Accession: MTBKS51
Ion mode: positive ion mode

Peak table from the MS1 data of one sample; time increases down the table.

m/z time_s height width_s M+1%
209.059 200 1.3e2 3 -
185.124 200 1.3e2 3 -
336.119 200 9.3e1 3 -
996.089 200 8.7e1 3 -
543.218 200 8.7e1 3 -
1310.265 200 8.4e1 3 -
239.049 200 8.1e1 4 -
368.102 200 8.0e1 4 -
401.099 200 7.2e1 4 -
204.127 200 7.0e1 4 -
894.203 200 6.1e1 3 -
1040.126 200 1.1e2 3 100
138.130 200 8.2e1 4 -
1011.168 200 7.5e1 3 -
1013.153 200 5.9e1 4 -
754.076 200 5.7e1 3 -
367.096 200 5.4e1 5 -
239.053 200 5.2e1 5 -
438.122 200 4.6e1 4 -
436.144 200 3.8e1 4 -
393.071 201 5.3e1 4 25
234.101 201 5.0e1 5 -
518.073 201 4.6e1 5 -
532.065 201 4.3e1 4 -
306.030 201 3.9e1 4 -
130.010 202 4.2e1 5 -
186.961 204 5.3e1 3 -
354.005 204 6.3e1 3 -
225.079 205 1.4e2 5 -
440.039 205 1.1e2 3 -
411.086 205 6.7e1 2 -
113.967 212 1.4e2 28 -
554.147 213 5.7e1 3 -
327.197 215 5.0e1 3 -
102.016 215 4.8e1 22 -
277.168 217 1.0e2 3 -
154.987 219 4.3e1 9 -
125.026 221 4.8e1 4 13
386.121 221 4.5e1 3 -
353.131 222 5.3e1 4 -
795.123 223 4.1e1 3 -
194.071 223 7.0e1 2 -
649.076 223 6.9e1 3 -
344.117 224 1.0e2 3 -
744.215 224 1.0e2 3 -
368.079 224 6.8e1 3 -
773.198 224 6.0e1 3 -
356.117 224 4.8e1 3 -
419.101 224 3.8e1 3 -
479.989 224 3.8e1 4 -
369.115 225 1.7e2 6 -
397.026 225 1.1e2 3 -
364.121 225 8.8e1 3 -
1138.266 225 4.6e1 4 -
186.960 226 7.6e1 23 -
423.124 228 5.2e1 3 -
398.186 228 1.4e2 3 -
602.090 228 7.4e1 3 -
673.117 229 1.3e2 2 -
414.081 229 1.2e2 3 45
993.244 229 1.1e2 3 -
418.170 229 1.0e2 3 -
609.141 229 9.3e1 3 -
811.197 229 9.2e1 3 -
667.116 229 9.0e1 3 -
388.132 229 8.0e1 2 -
599.147 229 6.7e1 2 -
174.973 229 5.7e1 4 16
233.089 229 5.4e1 3 -
802.194 229 4.9e1 3 -
799.696 229 4.3e1 2 -
549.177 229 1.5e2 3 -
175.044 229 1.3e2 3 -
773.239 229 1.3e2 3 47
207.483 229 1.1e2 2 -
482.054 229 5.6e1 4 -
382.101 231 8.3e1 4 -
479.077 231 7.2e1 4 -
383.124 231 7.2e1 4 -
398.113 231 7.1e1 2 -
423.083 231 7.0e1 4 -
878.175 231 5.9e1 3 -
922.107 231 5.6e1 3 -
452.032 231 9.9e1 3 39
177.079 231 4.9e1 3 -
381.111 231 4.5e1 3 -
385.118 231 4.4e1 5 -
269.061 232 5.6e1 2 -
431.115 232 5.1e1 5 -
534.997 232 5.1e1 4 -
174.100 233 4.6e1 3 -
111.019 235 5.2e1 7 -
741.206 237 1.2e2 3 -
224.072 237 6.3e1 5 -
373.121 237 4.2e1 6 -
441.046 237 1.5e2 3 -
208.072 237 9.9e1 4 -
409.108 237 9.5e1 3 -
224.068 238 9.8e1 5 -
386.116 238 8.0e1 3 -
369.117 238 5.5e1 5 -
432.182 238 5.3e1 4 -
182.980 238 3.9e1 6 -
341.138 239 8.8e1 3 -
700.270 239 6.1e1 3 -
387.198 240 9.8e1 3 -
1257.331 240 9.8e1 5 69
538.185 240 8.8e1 4 -
191.146 240 7.0e1 6 19
191.036 240 5.6e1 3 -
189.131 240 5.1e1 4 -
225.154 240 5.0e1 4 -
209.156 241 1.4e2 4 -
443.134 241 6.7e1 3 -
371.205 241 5.4e1 2 -
355.121 241 5.1e1 3 -
503.189 244 4.5e1 3 -
757.209 245 1.2e2 4 -
647.184 248 4.0e1 3 -
207.069 249 1.1e2 4 -
699.124 249 8.7e1 5 -
1181.279 249 7.2e1 4 -
339.105 249 6.6e1 4 -
354.122 249 6.4e1 3 -
354.118 250 5.4e1 6 -
193.052 250 1.3e2 3 -
353.174 251 4.8e1 2 -
1373.349 252 6.3e1 4 63
476.303 253 5.8e1 3 -
648.076 254 9.1e1 4 -
617.140 255 6.0e1 3 -
598.161 255 5.7e1 4 -
619.120 255 4.6e1 3 -
127.041 256 5.6e1 3 -
417.071 256 5.5e1 4 -
231.056 256 5.2e1 3 -
537.205 258 3.8e1 2 -
237.196 260 1.1e2 3 -
235.625 260 1.4e2 2 -
741.212 261 1.1e2 3 -
772.256 261 1.0e2 4 -
808.141 261 4.2e1 3 -
315.135 263 4.8e1 4 -
443.297 264 1.1e2 4 -
452.031 266 9.9e1 4 -
422.021 266 5.6e1 3 -
534.993 266 5.4e1 3 -
421.015 266 1.0e2 4 -
205.045 266 9.6e1 4 -
206.053 266 7.8e1 3 -
208.088 266 6.9e1 4 -
877.186 266 5.6e1 4 -
370.132 266 5.5e1 3 -
558.179 267 5.7e1 4 -
102.018 270 4.6e1 12 -
741.217 271 8.0e1 4 29
225.151 273 1.0e2 3 -
165.131 273 4.2e1 3 -
575.166 274 7.2e1 6 35
154.991 274 4.5e1 9 -
528.055 276 1.4e2 3 -
1211.237 276 9.0e1 2 -
1210.228 276 6.3e1 4 -
633.086 276 6.2e1 3 -
603.124 276 4.7e1 3 -
1157.309 276 4.2e1 2 -
674.106 276 1.3e2 3 42
569.080 276 7.2e1 4 -
154.994 278 4.3e1 7 -
311.130 279 7.9e1 3 -
341.141 279 6.5e1 2 -
576.138 280 4.4e1 3 -
219.104 281 1.1e2 3 -
540.235 281 6.1e1 3 -
130.011 281 6.6e1 62 -
418.210 282 3.9e1 4 -
783.297 282 5.3e1 4 44
186.961 284 8.8e1 59 -
237.115 284 1.2e2 3 -
128.955 285 7.3e1 61 -
102.017 286 4.5e1 9 -
355.120 287 9.9e1 4 -
436.180 287 7.0e1 3 -
325.110 287 6.0e1 4 -
575.171 288 5.8e1 5 -
182.981 288 4.9e1 4 -
154.996 289 3.9e1 7 -
110.021 290 3.9e1 52 -
350.011 291 1.2e2 6 -
394.018 291 8.2e1 4 -
351.015 291 7.0e1 6 -
392.042 292 1.6e2 6 -
395.008 292 1.3e2 4 -
738.081 292 8.4e1 4 -
695.144 292 7.9e1 4 -
545.124 292 1.5e2 3 -
1021.225 292 1.4e2 3 -
531.110 292 9.3e1 2 -
601.055 292 6.2e1 3 -
871.161 292 5.9e1 2 -
1043.197 292 5.7e1 2 -
1048.679 292 5.3e1 2 -
664.113 292 5.3e1 6 -
1081.164 292 4.5e1 4 -
1421.207 292 3.8e1 3 -
1414.221 293 1.7e2 3 -
383.111 293 1.7e2 3 20
719.100 293 1.5e2 3 -
665.130 293 1.3e2 3 -
1019.210 293 1.3e2 2 -
1073.152 293 1.3e2 5 -
1413.212 293 1.2e2 3 -
503.116 293 1.1e2 4 -
391.065 293 8.8e1 3 -
369.099 293 8.7e1 4 31
739.074 293 8.6e1 4 -
1399.210 293 8.5e1 3 -
327.076 293 8.4e1 5 -
413.018 293 7.8e1 4 -
373.078 293 7.7e1 3 -
720.116 293 7.4e1 3 -
885.195 293 6.4e1 3 -
776.085 293 5.2e1 4 -
1072.131 293 4.9e1 4 -
1089.121 293 4.6e1 2 71
721.107 293 4.1e1 4 -
1083.153 293 3.9e1 3 -
987.193 293 1.6e2 4 58
379.044 293 1.4e2 4 -
1059.128 293 1.2e2 4 81
331.123 293 9.9e1 5 -
355.069 293 7.9e1 4 -
650.116 293 7.8e1 5 -
619.065 293 7.6e1 3 -
412.012 293 7.5e1 5 -
372.132 293 5.5e1 4 -
589.104 293 4.2e1 5 -
435.026 294 6.4e1 4 -
575.170 294 6.1e1 4 60
825.308 294 4.7e1 4 56
469.179 295 1.4e2 3 25
436.177 295 7.0e1 2 -
229.980 295 7.0e1 10 -
365.173 296 1.5e2 3 -
355.075 297 5.2e1 5 -
373.079 297 4.3e1 5 -
703.136 297 1.5e2 3 -
207.421 297 1.1e2 3 -
1046.191 297 1.1e2 3 -
733.074 297 9.5e1 4 -
397.010 297 9.1e1 5 -
394.003 297 8.6e1 6 -
739.076 297 8.6e1 4 40
327.070 297 8.1e1 5 -
529.028 297 7.1e1 4 -
207.484 297 5.7e1 3 -
704.129 297 4.3e1 4 -
718.055 297 4.2e1 3 -
379.041 298 1.7e2 3 -
363.068 298 1.7e2 4 17
365.046 298 1.6e2 9 -
339.073 298 1.3e2 10 -
372.128 298 1.0e2 4 -
1181.286 300 5.1e1 3 -
341.139 303 9.7e1 3 -
191.039 303 6.0e1 4 -
186.960 303 7.4e1 11 -
182.195 304 9.9e1 4 -
154.991 304 4.9e1 23 -
154.995 305 4.1e1 6 -
424.116 307 6.9e1 4 -
133.104 307 1.1e2 3 -
371.206 307 5.5e1 3 -
182.084 308 4.5e1 3 -
130.010 310 5.8e1 13 -
237.114 311 5.6e1 4 -
204.091 311 8.9e1 3 17
369.122 311 4.4e1 6 -
502.052 311 3.8e1 3 -
124.114 312 1.2e2 4 -
408.109 312 1.0e2 3 -
238.097 312 9.5e1 5 -
188.114 312 9.1e1 4 -
400.146 312 7.5e1 5 -
847.248 312 6.1e1 2 -
400.152 312 7.7e1 5 -
369.115 313 4.4e1 6 -
207.071 315 4.8e1 4 -
747.312 319 8.5e1 5 56
237.117 319 7.5e1 3 -
186.962 320 8.8e1 10 -
839.318 320 1.1e2 5 49
823.326 320 5.3e1 4 37
502.170 324 5.5e1 3 -
1207.335 325 1.1e2 4 60
693.101 325 1.0e2 5 36
578.175 325 8.8e1 5 -
638.239 325 7.7e1 5 -
647.118 325 6.5e1 4 45
351.107 325 6.0e1 5 -
635.150 325 5.8e1 2 -
620.138 325 4.9e1 3 58
154.995 325 4.5e1 6 -
1186.351 325 4.4e1 4 -
1216.386 325 1.6e2 3 59
624.216 325 1.6e2 5 48
692.098 325 1.2e2 5 -
559.144 325 1.1e2 5 46
557.161 325 1.0e2 3 28
687.118 325 9.7e1 4 48
1223.296 325 7.8e1 5 -
441.052 325 7.8e1 3 31
623.156 325 7.2e1 4 -
579.170 325 6.6e1 3 -
1032.211 325 5.0e1 3 -
1206.362 325 4.0e1 4 -
574.164 325 3.9e1 2 -
615.160 326 6.4e1 5 -
1167.329 326 6.3e1 3 63
607.162 326 5.5e1 4 -
647.108 326 5.2e1 4 -
482.068 326 4.6e1 4 -
621.139 326 4.1e1 3 -
631.136 326 6.0e1 4 -
610.208 330 1.2e2 4 -
154.987 338 5.4e1 4 -
111.988 338 3.9e1 12 -
442.091 338 4.1e1 5 -
141.963 339 9.3e1 59 -
182.977 339 3.8e1 5 -
186.960 341 9.4e1 29 -
576.176 343 9.4e1 6 38
777.325 343 1.0e2 5 57
647.099 344 1.3e2 5 30
441.046 344 8.4e1 5 -
1202.370 344 7.2e1 4 -
182.979 344 4.4e1 4 -
615.165 345 8.2e1 5 -
687.117 345 5.6e1 6 69
693.096 345 4.9e1 4 -
646.091 345 1.6e2 5 -
617.142 345 1.4e2 5 36
624.221 345 9.4e1 4 -
809.314 345 6.0e1 4 -
368.111 345 5.6e1 3 -
631.131 345 5.3e1 5 -
648.098 345 4.4e1 3 -
154.996 345 4.3e1 6 -
309.229 346 5.0e1 7 -
576.170 346 4.8e1 7 -
111.986 348 3.8e1 6 -
422.125 353 1.4e2 5 -
252.112 353 1.3e2 6 -
414.161 353 1.2e2 6 -
516.070 353 5.5e1 5 -
218.107 354 1.6e2 5 -
875.268 354 1.5e2 4 47
434.073 354 9.6e1 5 -
502.077 354 7.0e1 6 -
536.038 354 5.5e1 4 -
766.142 354 4.4e1 3 -
202.129 354 1.6e2 6 -
478.121 354 4.5e1 6 -
524.132 355 4.8e1 3 -
531.038 355 4.6e1 4 -
837.337 355 5.5e1 6 60
576.175 358 5.2e1 16 -
154.994 358 4.9e1 10 -
355.117 359 3.8e1 5 -
325.110 361 6.1e1 4 -
182.978 361 3.9e1 5 -
207.068 362 3.8e1 12 -
369.117 363 7.9e1 5 -
369.122 363 8.6e1 10 -
610.208 363 4.3e1 8 -
111.986 370 4.6e1 24 -
207.069 371 9.2e1 8 16
592.173 371 5.8e1 9 -
369.116 371 4.1e1 3 -
576.173 376 9.7e1 7 37
186.960 378 1.0e2 18 -
543.202 380 7.7e1 8 33
525.192 383 4.1e1 5 -
102.016 387 5.7e1 95 -
111.985 392 4.8e1 28 -
102.015 395 5.1e1 4 -
141.963 396 9.2e1 211 -
182.978 396 4.6e1 5 -
110.020 400 5.3e1 55 -
154.996 402 4.9e1 4 -
182.980 407 3.9e1 5 -
154.995 408 5.7e1 6 -
111.983 409 4.8e1 6 -
154.991 413 6.0e1 8 -
111.987 414 3.9e1 6 -
182.978 415 4.7e1 5 -
130.970 415 1.4e2 175 -
102.016 416 5.5e1 44 -
158.006 419 1.2e2 255 -
128.954 420 9.7e1 130 -
